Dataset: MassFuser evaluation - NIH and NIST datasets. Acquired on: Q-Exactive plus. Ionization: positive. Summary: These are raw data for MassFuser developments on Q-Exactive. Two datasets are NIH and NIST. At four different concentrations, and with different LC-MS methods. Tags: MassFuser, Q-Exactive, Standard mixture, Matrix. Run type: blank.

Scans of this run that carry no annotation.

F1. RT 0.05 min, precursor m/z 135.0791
84.032 (10), 93.045 (100), 94.053 (94), 135.079 (65)

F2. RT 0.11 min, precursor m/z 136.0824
83.024 (3), 84.032 (12), 93.045 (100), 94.053 (80), 95.056 (8), 95.061 (3), 134.071 (62), 136.083 (9)

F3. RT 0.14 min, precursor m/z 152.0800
82.053 (100), 83.061 (5), 94.053 (5), 110.071 (63), 111.079 (16), 123.079 (58), 126.042 (3), 134.071 (3), 152.082 (7)

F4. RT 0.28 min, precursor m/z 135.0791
84.032 (10), 93.045 (100), 94.053 (90), 95.060 (3), 135.079 (64)

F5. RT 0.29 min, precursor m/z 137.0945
54.034 (18), 55.042 (41), 84.032 (8), 85.035 (7), 93.045 (43), 94.048 (100), 94.053 (25), 95.056 (74), 95.061 (13), 135.075 (88), 137.095 (31)

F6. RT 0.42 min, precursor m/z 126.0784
69.993 (100), 70.066 (3), 82.053 (4), 83.056 (28), 83.061 (48), 84.056 (24), 84.060 (9), 97.076 (10), 111.055 (35), 126.079 (15)

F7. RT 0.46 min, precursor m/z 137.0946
54.034 (22), 55.042 (41), 84.032 (7), 85.035 (7), 93.045 (43), 94.048 (100), 94.053 (25), 95.056 (81), 95.061 (11), 135.075 (81), 137.095 (40)

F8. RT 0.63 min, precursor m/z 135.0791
83.024 (3), 84.032 (10), 93.045 (100), 94.053 (92), 135.079 (65)

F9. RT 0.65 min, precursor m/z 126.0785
67.042 (4), 69.993 (100), 70.066 (3), 81.070 (3), 83.056 (23), 83.061 (62), 84.055 (22), 84.060 (21), 84.064 (5), 94.053 (3), 97.076 (12), 109.077 (4), 111.055 (46), 111.092 (4), 126.079 (15)

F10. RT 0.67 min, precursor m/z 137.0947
54.034 (17), 55.042 (35), 84.032 (8), 85.035 (9), 93.045 (45), 94.048 (100), 94.053 (26), 95.056 (82), 96.064 (6), 135.075 (74), 137.095 (38)

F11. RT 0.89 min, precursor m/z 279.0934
55.935 (2), 80.948 (12), 84.960 (8), 118.880 (2), 149.024 (12), 180.224 (2), 200.918 (8), 213.924 (8), 218.930 (2), 219.057 (24), 227.883 (2), 228.914 (8), 231.934 (3), 236.246 (2), 237.908 (14), 251.922 (2), 255.879 (4), 255.917 (3), 256.908 (9), 279.093 (100)

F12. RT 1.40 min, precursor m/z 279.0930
62.020 (2), 80.948 (10), 84.960 (3), 125.833 (2), 149.023 (12), 200.919 (10), 201.046 (2), 213.923 (8), 218.930 (2), 219.057 (26), 228.913 (7), 237.909 (3), 255.881 (3), 256.908 (7), 264.203 (2), 274.918 (3), 279.093 (100)

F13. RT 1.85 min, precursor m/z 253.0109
58.937 (5), 58.961 (37), 60.016 (5), 85.102 (5), 90.977 (9), 97.992 (7), 99.987 (100), 115.964 (23), 116.002 (13), 117.998 (83), 136.008 (78), 154.019 (12), 188.968 (28), 206.979 (14), 211.984 (32), 229.995 (33)

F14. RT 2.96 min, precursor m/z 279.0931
52.073 (1), 67.919 (1), 80.948 (14), 82.021 (2), 100.892 (2), 135.964 (2), 149.024 (16), 150.028 (2), 164.930 (2), 188.843 (2), 200.919 (4), 201.047 (3), 213.923 (4), 219.058 (28), 230.916 (3), 237.908 (4), 240.092 (2), 256.908 (3), 279.093 (100)

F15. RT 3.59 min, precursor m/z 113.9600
55.935 (8), 69.070 (5), 71.029 (68), 72.937 (100), 79.055 (5), 80.035 (18), 90.001 (4), 90.948 (42), 91.001 (6), 96.081 (15), 108.958 (8), 113.964 (13)

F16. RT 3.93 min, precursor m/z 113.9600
55.935 (9), 69.070 (4), 71.029 (62), 72.938 (100), 79.054 (7), 80.035 (11), 90.001 (5), 90.948 (46), 91.001 (8), 91.057 (4), 96.081 (15), 108.959 (8), 113.964 (14)

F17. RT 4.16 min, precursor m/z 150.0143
67.935 (25), 89.940 (8), 99.003 (27), 100.024 (35), 105.004 (17), 105.034 (16), 105.964 (12), 107.951 (20), 116.966 (29), 118.035 (17), 122.019 (100), 125.962 (15), 126.973 (24), 128.019 (87), 130.967 (20), 132.004 (9), 139.982 (9), 140.030 (8), 140.952 (9), 144.983 (9), 146.030 (16), 150.014 (83)

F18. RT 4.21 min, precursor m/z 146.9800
64.928 (13), 84.960 (17), 88.953 (12), 97.008 (8), 105.954 (13), 118.968 (4), 122.019 (14), 123.023 (4), 123.965 (100), 124.015 (61), 142.025 (8)

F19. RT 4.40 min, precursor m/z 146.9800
64.928 (13), 84.960 (11), 88.953 (12), 97.008 (3), 105.954 (9), 122.019 (9), 123.964 (100), 124.015 (59)

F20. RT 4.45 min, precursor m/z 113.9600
55.935 (8), 69.070 (4), 70.065 (6), 71.029 (75), 72.937 (100), 79.054 (6), 80.035 (20), 90.001 (6), 90.948 (44), 91.001 (9), 96.081 (12), 99.006 (4), 108.958 (8), 113.964 (13)

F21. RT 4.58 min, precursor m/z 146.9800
64.928 (12), 84.960 (13), 88.953 (17), 97.008 (9), 105.954 (7), 118.968 (4), 122.019 (13), 123.023 (4), 123.965 (100), 124.015 (62), 142.025 (7), 146.981 (3)

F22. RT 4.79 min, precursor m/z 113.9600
55.935 (7), 62.024 (4), 69.070 (5), 71.029 (68), 72.937 (100), 79.055 (8), 80.035 (17), 90.001 (5), 90.948 (47), 91.001 (7), 96.081 (16), 108.958 (10), 113.964 (16)

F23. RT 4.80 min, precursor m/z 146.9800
64.928 (20), 84.960 (14), 88.953 (13), 97.008 (4), 105.954 (9), 122.019 (8), 123.023 (3), 123.965 (100), 124.015 (63), 142.026 (7)

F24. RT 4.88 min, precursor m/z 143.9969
56.965 (4), 62.930 (3), 70.013 (5), 79.018 (25), 84.960 (100), 85.040 (5), 88.023 (12), 102.970 (21), 116.972 (4), 120.024 (7), 120.981 (8), 121.966 (22), 122.019 (37)

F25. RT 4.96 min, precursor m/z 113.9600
55.935 (10), 69.070 (4), 71.029 (77), 72.937 (100), 79.054 (5), 80.035 (11), 90.001 (4), 90.948 (39), 91.001 (6), 96.081 (13), 108.958 (9), 113.964 (18)

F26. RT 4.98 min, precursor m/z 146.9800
64.928 (16), 84.960 (13), 88.953 (12), 97.008 (9), 105.954 (8), 118.968 (9), 122.019 (13), 123.964 (100), 124.015 (54), 142.025 (3), 146.981 (3)

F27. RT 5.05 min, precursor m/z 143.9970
56.965 (5), 62.929 (4), 70.013 (5), 79.018 (24), 84.960 (100), 85.040 (5), 88.023 (12), 97.008 (3), 102.970 (20), 116.972 (5), 120.024 (6), 120.981 (7), 121.966 (22), 122.019 (35)

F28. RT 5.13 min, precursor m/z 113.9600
55.935 (10), 69.070 (5), 71.029 (79), 72.937 (100), 79.055 (6), 80.035 (15), 90.948 (42), 91.001 (8), 96.081 (16), 108.958 (10), 113.964 (17)

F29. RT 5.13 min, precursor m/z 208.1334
84.960 (100), 102.970 (18), 120.981 (5), 125.986 (19), 143.997 (40), 149.060 (8), 162.008 (5), 184.969 (6), 203.938 (5), 208.134 (8)

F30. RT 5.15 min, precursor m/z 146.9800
64.928 (15), 84.960 (13), 88.953 (10), 97.008 (6), 105.954 (9), 122.020 (12), 123.023 (4), 123.965 (100), 124.015 (49), 142.026 (7), 146.981 (4)
